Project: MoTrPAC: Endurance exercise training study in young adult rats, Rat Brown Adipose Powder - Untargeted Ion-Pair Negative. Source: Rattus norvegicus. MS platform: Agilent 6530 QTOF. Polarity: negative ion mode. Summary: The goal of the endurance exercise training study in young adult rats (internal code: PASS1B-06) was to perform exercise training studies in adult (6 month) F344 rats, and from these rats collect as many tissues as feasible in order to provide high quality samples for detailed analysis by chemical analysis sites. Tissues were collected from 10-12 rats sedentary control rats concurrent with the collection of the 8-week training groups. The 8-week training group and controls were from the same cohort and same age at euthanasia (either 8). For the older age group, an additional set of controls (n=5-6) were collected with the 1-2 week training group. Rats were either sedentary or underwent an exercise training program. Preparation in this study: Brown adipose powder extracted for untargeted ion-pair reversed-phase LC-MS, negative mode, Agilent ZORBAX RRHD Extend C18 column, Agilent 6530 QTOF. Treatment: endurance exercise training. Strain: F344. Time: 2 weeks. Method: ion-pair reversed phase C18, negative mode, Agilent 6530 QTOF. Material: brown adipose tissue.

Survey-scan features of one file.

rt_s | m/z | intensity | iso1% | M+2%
405 | 916.979 | 4.2e3 | - | -
405 | 467.901 | 4.1e3 | - | -
405 | 178.885 | 4.0e3 | - | -
405 | 1001.000 | 3.9e3 | - | -
405 | 458.962 | 3.6e3 | - | -
405 | 1083.989 | 3.4e3 | - | -
405 | 363.033 | 3.2e3 | - | -
405 | 570.283 | 3.0e3 | - | -
405 | 469.903 | 2.7e3 | - | -
405 | 668.930 | 2.7e3 | - | -
405 | 958.949 | 2.5e3 | - | -
405 | 840.946 | 2.4e3 | - | -
405 | 306.894 | 2.4e3 | - | -
405 | 534.187 | 2.2e3 | - | -
406 | 328.997 | 9.2e3 | 16 | -
406 | 940.974 | 6.2e3 | 27 | -
406 | 592.937 | 5.5e3 | - | -
406 | 341.005 | 4.0e3 | - | -
406 | 1034.941 | 3.2e3 | 36 | 56
406 | 503.129 | 3.0e3 | 33 | -
406 | 666.058 | 2.4e3 | - | -
407 | 844.954 | 4.4e3 | - | -
407 | 504.984 | 3.5e3 | - | -
407 | 1134.969 | 3.3e3 | - | -
407 | 272.952 | 3.0e3 | - | -
408 | 502.988 | 8.9e3 | - | -
408 | 524.970 | 6.6e3 | - | -
408 | 679.009 | 4.8e3 | - | -
408 | 946.988 | 3.3e3 | - | -
409 | 373.023 | 1.1e4 | - | -
409 | 435.022 | 7.8e3 | - | -
409 | 506.997 | 7.8e3 | - | -
409 | 332.971 | 7.0e3 | - | -
409 | 611.043 | 6.0e3 | - | -
409 | 352.957 | 5.5e3 | - | -
409 | 1024.041 | 5.1e3 | - | -
409 | 313.004 | 4.7e3 | - | -
409 | 513.016 | 4.5e3 | - | -
409 | 437.018 | 4.0e3 | - | -
409 | 633.027 | 3.2e3 | - | -
409 | 455.024 | 2.6e3 | - | -
409 | 528.981 | 2.2e3 | - | -
410 | 543.077 | 1.1e4 | - | -
410 | 439.031 | 1.0e4 | - | -
410 | 379.039 | 9.8e3 | - | -
410 | 355.099 | 9.1e3 | - | -
410 | 431.085 | 8.9e3 | 22 | -
410 | 457.004 | 8.1e3 | - | -
410 | 395.004 | 7.2e3 | - | -
410 | 445.048 | 6.6e3 | - | -
410 | 493.084 | 6.0e3 | - | -
410 | 265.003 | 5.9e3 | - | -
410 | 499.052 | 5.1e3 | - | -
410 | 565.059 | 5.0e3 | - | -
410 | 393.075 | 4.3e3 | - | -
410 | 311.073 | 4.3e3 | - | -
410 | 319.018 | 4.2e3 | - | -
410 | 401.021 | 4.1e3 | - | -
410 | 561.050 | 3.8e3 | - | -
410 | 416.995 | 3.8e3 | - | -
410 | 477.010 | 3.7e3 | - | -
410 | 458.999 | 3.5e3 | - | -
410 | 583.031 | 3.3e3 | - | -
410 | 650.995 | 2.4e3 | - | -
411 | 261.029 | 1.1e4 | - | -
411 | 387.059 | 8.9e3 | - | -
411 | 185.044 | 7.6e3 | - | -
411 | 389.036 | 7.2e3 | - | -
411 | 218.982 | 6.0e3 | - | -
411 | 469.054 | 3.6e3 | - | -
411 | 425.032 | 3.6e3 | - | -
411 | 323.028 | 2.6e3 | - | -
412 | 454.087 | 1.1e4 | 19 | -
412 | 867.083 | 4.4e3 | 33 | -
412 | 318.077 | 4.2e3 | - | -
412 | 300.984 | 3.9e3 | - | -
412 | 866.079 | 3.6e3 | - | -
412 | 688.051 | 3.6e3 | - | -
412 | 574.098 | 3.5e3 | - | -
412 | 220.977 | 3.0e3 | - | -
412 | 534.010 | 2.7e3 | - | -
413 | 329.060 | 1.1e4 | - | -
413 | 829.136 | 1.1e4 | 36 | -
413 | 516.039 | 9.5e3 | - | -
413 | 180.842 | 7.9e3 | - | -
413 | 823.119 | 7.7e3 | - | -
413 | 178.844 | 7.3e3 | - | -
413 | 189.040 | 6.9e3 | - | -
413 | 845.101 | 6.4e3 | - | -
413 | 598.046 | 6.1e3 | - | -
413 | 694.066 | 5.7e3 | 40 | -
413 | 1001.150 | 5.6e3 | 99 | 45
413 | 115.921 | 5.4e3 | - | -
413 | 530.075 | 4.8e3 | - | -
413 | 346.056 | 4.5e3 | - | -
413 | 927.113 | 4.3e3 | - | -
413 | 620.028 | 4.2e3 | - | -
413 | 902.126 | 4.2e3 | - | -
413 | 671.076 | 4.1e3 | - | -
413 | 1001.918 | 4.1e3 | - | -
413 | 1152.183 | 3.9e3 | - | -
413 | 344.030 | 3.8e3 | - | -
413 | 160.843 | 3.4e3 | - | -
413 | 143.046 | 3.3e3 | - | -
413 | 1017.114 | 3.3e3 | - | -
413 | 771.065 | 3.2e3 | - | -
413 | 965.060 | 3.2e3 | - | -
413 | 595.043 | 3.1e3 | - | -
413 | 1023.130 | 2.9e3 | 98 | -
413 | 254.078 | 2.9e3 | - | -
413 | 801.127 | 2.9e3 | - | -
413 | 995.132 | 2.7e3 | - | -
413 | 1115.095 | 2.5e3 | - | -
413 | 1039.097 | 2.4e3 | - | -
414 | 673.089 | 1.1e4 | 32 | -
414 | 964.206 | 8.8e3 | 42 | -
414 | 733.118 | 8.1e3 | 22 | -
414 | 1059.178 | 7.5e3 | 34 | -
414 | 361.997 | 7.5e3 | - | -
414 | 980.170 | 7.1e3 | 39 | -
414 | 958.187 | 7.0e3 | - | -
414 | 669.081 | 6.9e3 | - | -
414 | 1037.194 | 6.8e3 | 44 | 33
414 | 409.982 | 6.5e3 | - | -
414 | 407.996 | 6.0e3 | - | -
414 | 755.099 | 5.8e3 | - | -
414 | 476.074 | 5.4e3 | - | -
414 | 679.105 | 4.6e3 | - | -
414 | 986.188 | 4.4e3 | - | -
414 | 442.002 | 4.1e3 | - | -
414 | 1136.220 | 4.1e3 | - | -
414 | 288.067 | 4.0e3 | - | -
414 | 851.117 | 4.0e3 | - | -
414 | 363.993 | 3.7e3 | - | -
414 | 1062.180 | 3.6e3 | - | -
414 | 749.082 | 3.6e3 | - | -
414 | 691.062 | 3.6e3 | - | -
414 | 924.106 | 3.4e3 | 54 | -
414 | 949.094 | 3.3e3 | - | -
414 | 429.970 | 3.3e3 | - | -
414 | 1158.199 | 3.3e3 | - | -
414 | 1081.157 | 2.9e3 | - | -
414 | 943.080 | 2.7e3 | - | -
414 | 1100.130 | 2.7e3 | - | -
414 | 1097.124 | 2.7e3 | - | -
414 | 936.197 | 2.6e3 | - | -
414 | 524.004 | 2.5e3 | - | -
414 | 1196.141 | 2.4e3 | - | -
414 | 1121.107 | 2.3e3 | - | -
414 | 555.992 | 2.3e3 | - | -
415 | 522.053 | 1.2e4 | 20 | -
415 | 486.046 | 1.1e4 | 25 | -
415 | 495.083 | 1.0e4 | - | -
415 | 407.011 | 8.3e3 | - | -
415 | 391.054 | 7.6e3 | - | -
415 | 432.043 | 7.4e3 | - | -
415 | 752.094 | 6.9e3 | 35 | -
415 | 427.985 | 6.0e3 | - | -
415 | 301.968 | 5.4e3 | - | -
415 | 191.020 | 5.2e3 | - | -
415 | 629.114 | 5.0e3 | 28 | -
415 | 383.979 | 4.5e3 | - | -
415 | 360.012 | 4.0e3 | - | -
415 | 128.035 | 3.5e3 | - | -
415 | 774.076 | 2.6e3 | - | -
415 | 614.013 | 2.2e3 | - | -
416 | 448.016 | 7.3e3 | - | -
416 | 508.028 | 5.7e3 | 28 | -
416 | 413.036 | 5.5e3 | - | -
416 | 338.066 | 3.8e3 | - | -
416 | 250.995 | 3.7e3 | - | -
416 | 382.051 | 3.4e3 | - | -
416 | 465.982 | 2.5e3 | - | -
416 | 511.045 | 2.3e3 | - | -
417 | 440.052 | 4.6e3 | - | -
417 | 462.033 | 3.5e3 | - | -
417 | 385.022 | 3.1e3 | - | -
417 | 533.228 | 2.9e3 | - | -
417 | 176.936 | 2.3e3 | - | -
417 | 724.085 | 2.3e3 | - | -
418 | 288.120 | 1.1e4 | - | -
418 | 198.919 | 3.8e3 | - | -
418 | 569.205 | 3.7e3 | - | -
419 | 290.960 | 6.5e3 | - | -
419 | 356.994 | 5.0e3 | - | -
419 | 372.961 | 4.7e3 | - | -
419 | 310.102 | 4.5e3 | - | -
419 | 110.985 | 3.3e3 | - | -
419 | 304.982 | 3.2e3 | - | -
419 | 520.995 | 2.8e3 | - | -
419 | 192.988 | 2.5e3 | - | -
419 | 542.981 | 2.3e3 | - | -
420 | 268.975 | 3.7e3 | - | -
420 | 296.973 | 3.6e3 | - | -
420 | 390.932 | 3.4e3 | - | -
420 | 255.984 | 3.1e3 | - | -
420 | 472.935 | 2.7e3 | - | -
420 | 308.929 | 2.6e3 | - | -
420 | 402.964 | 2.4e3 | - | -
420 | 446.097 | 2.4e3 | - | -
422 | 100.934 | 4.0e3 | - | -
422 | 99.926 | 3.7e3 | - | -
422 | 454.963 | 3.1e3 | - | -
422 | 368.154 | 2.6e3 | - | -
423 | 358.947 | 6.3e3 | - | -
423 | 432.980 | 5.1e3 | - | -
423 | 218.007 | 3.1e3 | - | -
424 | 516.955 | 5.2e3 | - | -
424 | 334.978 | 3.1e3 | - | -
424 | 376.923 | 2.5e3 | - | -
424 | 446.961 | 2.3e3 | - | -
425 | 398.982 | 9.1e3 | - | -
425 | 316.979 | 6.3e3 | - | -
425 | 416.981 | 5.3e3 | - | -
425 | 143.992 | 4.9e3 | - | -
425 | 580.987 | 4.6e3 | - | -
425 | 514.982 | 4.2e3 | - | -
425 | 434.950 | 3.9e3 | - | -
425 | 598.957 | 3.7e3 | - | -
425 | 134.895 | 2.9e3 | - | -
425 | 258.992 | 2.7e3 | - | -
425 | 364.964 | 2.3e3 | - | -
425 | 442.971 | 2.2e3 | - | -
426 | 340.995 | 1.1e4 | 13 | -
426 | 505.001 | 1.0e4 | - | -
426 | 463.013 | 9.6e3 | - | -
426 | 132.924 | 8.4e3 | - | -
426 | 498.984 | 7.8e3 | - | -
426 | 276.941 | 7.2e3 | - | -
426 | 440.963 | 5.7e3 | - | -
426 | 347.012 | 4.4e3 | - | -
426 | 556.970 | 4.1e3 | - | -
426 | 223.020 | 4.0e3 | - | -
426 | 518.950 | 3.1e3 | - | -
426 | 429.014 | 3.1e3 | - | -
426 | 408.980 | 2.8e3 | - | -
426 | 117.929 | 2.7e3 | - | -
426 | 458.924 | 2.4e3 | - | -
427 | 305.023 | 7.8e3 | - | -
427 | 480.985 | 7.3e3 | 22 | 48
427 | 387.026 | 6.6e3 | - | -
427 | 282.958 | 6.1e3 | - | -
427 | 219.978 | 5.2e3 | - | -
427 | 392.966 | 4.3e3 | - | -
427 | 587.004 | 4.2e3 | - | -
427 | 176.989 | 4.0e3 | - | -
427 | 474.967 | 3.9e3 | - | -
427 | 456.996 | 3.6e3 | - | -
427 | 425.973 | 3.3e3 | - | -
427 | 469.029 | 3.1e3 | - | -
427 | 545.016 | 2.5e3 | - | -
427 | 511.016 | 2.4e3 | - | -
427 | 546.991 | 2.3e3 | - | -
427 | 343.970 | 2.3e3 | - | -
428 | 374.992 | 6.0e3 | - | -
429 | 720.054 | 1.2e4 | - | -
429 | 1086.136 | 6.5e3 | - | -
429 | 726.039 | 5.8e3 | - | -
429 | 178.018 | 5.2e3 | - | -
429 | 119.947 | 4.5e3 | - | -
429 | 229.012 | 3.4e3 | - | -
430 | 747.079 | 1.1e4 | - | -
430 | 982.151 | 7.3e3 | - | -
430 | 892.119 | 5.7e3 | - | -
430 | 774.094 | 5.3e3 | - | -
430 | 1065.128 | 3.6e3 | - | -
430 | 673.595 | 2.9e3 | - | -
431 | 963.154 | 2.6e3 | - | -
432 | 99.117 | 4.0e3 | - | -
432 | 60.215 | 2.7e3 | - | -
432 | 60.267 | 2.7e3 | - | -
433 | 60.321 | 2.5e3 | - | -
434 | 408.012 | 4.2e3 | - | -
434 | 943.622 | 2.8e3 | - | -
435 | 1012.630 | 9.8e3 | 75 | -
435 | 698.078 | 8.8e3 | 35 | 46
435 | 319.044 | 7.1e3 | - | -
435 | 655.994 | 3.4e3 | - | -
435 | 551.044 | 3.2e3 | 43 | -
435 | 951.605 | 2.6e3 | 108 | -
435 | 983.154 | 2.5e3 | - | -
435 | 718.020 | 2.5e3 | 51 | -
435 | 620.052 | 2.4e3 | - | -
436 | 1015.638 | 1.1e4 | 78 | -
436 | 782.060 | 1.0e4 | 30 | -
436 | 576.030 | 8.6e3 | 26 | 51
436 | 638.024 | 7.7e3 | - | -
436 | 954.614 | 6.2e3 | 82 | -
436 | 603.049 | 5.3e3 | 22 | -
436 | 722.062 | 4.8e3 | - | -
436 | 1023.620 | 4.8e3 | 37 | -
436 | 559.028 | 4.5e3 | 59 | -
436 | 1064.626 | 4.5e3 | 75 | -
436 | 820.090 | 4.0e3 | 38 | -
436 | 270.934 | 3.5e3 | - | -
436 | 962.597 | 3.2e3 | 86 | -
436 | 798.028 | 3.1e3 | - | -
436 | 965.604 | 3.0e3 | 75 | -
436 | 730.086 | 2.9e3 | - | -
436 | 800.026 | 2.8e3 | - | -
436 | 766.089 | 2.5e3 | - | -
436 | 681.076 | 2.5e3 | - | -
436 | 196.029 | 2.5e3 | - | -
436 | 880.031 | 2.5e3 | - | -
436 | 904.580 | 2.4e3 | 71 | -
436 | 902.093 | 2.3e3 | - | -
436 | 826.108 | 2.3e3 | - | -
437 | 726.041 | 6.0e3 | - | -
437 | 802.029 | 4.3e3 | - | -
437 | 856.098 | 3.4e3 | - | -
437 | 804.042 | 2.7e3 | - | -
437 | 842.072 | 2.6e3 | - | -
437 | 1087.136 | 2.6e3 | 44 | -
437 | 277.181 | 2.2e3 | - | -
438 | 119.948 | 3.8e3 | - | -
438 | 1108.117 | 3.5e3 | 53 | -
439 | 1105.105 | 2.7e3 | - | -
439 | 319.957 | 2.2e3 | - | -
440 | 407.022 | 1.0e4 | 23 | -
440 | 344.027 | 5.8e3 | - | -
440 | 1023.099 | 3.1e3 | - | -
440 | 385.039 | 3.0e3 | - | -
440 | 1127.087 | 3.0e3 | - | -
441 | 404.048 | 1.0e4 | 20 | -
441 | 143.992 | 1.0e4 | - | -
441 | 219.979 | 8.4e3 | - | -
441 | 426.029 | 8.4e3 | 27 | -
441 | 645.096 | 6.2e3 | 37 | -
441 | 420.017 | 4.1e3 | - | -
441 | 508.032 | 3.7e3 | - | -
441 | 1029.116 | 3.3e3 | - | -
441 | 667.078 | 2.9e3 | - | -
441 | 483.967 | 2.4e3 | - | -
441 | 222.952 | 2.3e3 | - | -
442 | 421.971 | 6.3e3 | - | -
442 | 502.015 | 4.4e3 | - | -
442 | 301.980 | 4.2e3 | - | -
442 | 350.977 | 2.9e3 | - | -
442 | 441.999 | 2.5e3 | - | -
443 | 587.003 | 5.3e3 | 21 | -
443 | 516.956 | 4.9e3 | 30 | -
443 | 469.030 | 4.7e3 | - | -
443 | 347.013 | 4.5e3 | - | -
443 | 434.951 | 4.1e3 | 41 | 51
443 | 429.010 | 3.9e3 | - | -
443 | 173.014 | 3.4e3 | - | -
443 | 538.998 | 2.8e3 | - | -
443 | 119.036 | 2.4e3 | - | -
443 | 356.992 | 2.4e3 | - | -
443 | 484.977 | 2.2e3 | - | -
444 | 505.000 | 1.2e4 | - | -
444 | 398.982 | 1.0e4 | 16 | -
444 | 498.984 | 8.2e3 | 18 | -
444 | 115.922 | 5.7e3 | - | -
444 | 440.963 | 5.3e3 | - | -
444 | 358.949 | 4.9e3 | - | -
444 | 383.985 | 3.6e3 | - | -
444 | 176.989 | 3.6e3 | - | -
444 | 334.978 | 3.5e3 | - | -
444 | 507.976 | 3.4e3 | 44 | -
444 | 237.952 | 3.0e3 | - | -
444 | 476.965 | 2.5e3 | - | -
444 | 394.962 | 2.2e3 | - | -
445 | 305.024 | 9.8e3 | 12 | -
445 | 416.981 | 4.9e3 | - | -
445 | 343.970 | 3.8e3 | - | -
445 | 392.967 | 3.7e3 | - | -
445 | 540.969 | 3.5e3 | - | -
445 | 562.987 | 3.3e3 | - | -
445 | 258.991 | 3.1e3 | - | -
445 | 545.012 | 3.1e3 | - | -
445 | 622.974 | 3.0e3 | 42 | -
445 | 604.970 | 3.0e3 | - | -
445 | 117.929 | 2.8e3 | - | -
445 | 432.977 | 2.4e3 | - | -
445 | 494.933 | 2.4e3 | - | -
445 | 244.998 | 2.4e3 | - | -
445 | 446.964 | 2.2e3 | - | -
446 | 480.985 | 8.5e3 | - | -
446 | 580.987 | 5.5e3 | 29 | -
446 | 276.942 | 5.3e3 | - | -
446 | 474.969 | 5.2e3 | - | -
446 | 425.973 | 4.9e3 | - | -
446 | 522.968 | 4.4e3 | - | -
446 | 556.971 | 4.2e3 | - | -
446 | 598.957 | 4.2e3 | - | -
446 | 223.021 | 4.1e3 | - | -
446 | 700.116 | 2.6e3 | - | -
447 | 99.926 | 4.1e3 | - | -
449 | 466.991 | 4.8e3 | - | -
449 | 426.019 | 2.9e3 | - | -
450 | 113.023 | 6.8e3 | - | -
450 | 342.997 | 6.2e3 | - | -
450 | 115.997 | 4.7e3 | - | -
450 | 507.002 | 4.2e3 | - | -
450 | 384.988 | 4.2e3 | - | -
451 | 355.003 | 1.1e4 | - | -
451 | 480.992 | 1.0e4 | - | -
451 | 187.982 | 9.4e3 | - | -
451 | 189.009 | 8.6e3 | - | -
